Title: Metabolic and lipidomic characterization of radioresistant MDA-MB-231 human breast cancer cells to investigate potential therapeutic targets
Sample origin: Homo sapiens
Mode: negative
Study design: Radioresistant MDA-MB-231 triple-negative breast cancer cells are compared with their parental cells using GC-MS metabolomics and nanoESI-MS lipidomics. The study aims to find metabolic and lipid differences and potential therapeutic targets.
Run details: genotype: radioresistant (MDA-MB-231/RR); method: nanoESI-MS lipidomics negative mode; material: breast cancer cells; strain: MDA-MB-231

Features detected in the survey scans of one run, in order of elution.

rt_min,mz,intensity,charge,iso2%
1.41,626.2,2.7e3,-,-
1.41,636.8,2.6e3,-,-
1.42,807.1,5.4e3,-,-
1.42,552.2,4.2e3,-,-
1.42,883.6,2.9e3,-,-
1.42,569.5,2.7e3,-,-
1.42,538.0,5.5e3,-,-
1.42,558.3,4.6e3,-,-
1.42,809.4,3.5e3,-,-
1.42,751.6,2.9e3,-,-
1.42,628.4,2.5e3,-,-
1.42,761.2,5.1e3,-,-
1.42,632.2,4.5e3,-,-
1.42,1065.4,3.0e3,-,-
1.42,1070.1,2.9e3,-,-
1.42,846.4,2.8e3,-,-
1.42,539.8,2.5e3,-,-
1.42,806.5,3.8e3,-,-
1.42,579.8,2.9e3,-,-
1.42,1085.4,2.5e3,1,-
1.43,790.6,4.3e3,-,-
1.43,863.6,3.9e3,-,-
1.43,509.3,4.6e3,-,-
1.43,578.5,4.5e3,-,-
1.43,511.0,4.0e3,-,-
1.43,624.3,2.9e3,-,-
1.43,808.2,6.2e3,-,-
1.43,592.2,5.2e3,-,-
1.43,566.8,4.1e3,-,-
1.43,557.8,3.5e3,-,-
1.43,861.5,3.3e3,-,-
1.43,883.6,2.8e3,1,-
1.43,580.2,5.0e3,-,-
1.43,886.6,4.9e3,-,-
1.43,818.5,4.6e3,-,-
1.43,630.9,4.4e3,-,-
1.43,790.2,3.8e3,-,-
1.43,540.1,3.5e3,-,-
1.43,835.9,3.2e3,-,-
1.43,548.9,3.1e3,-,-
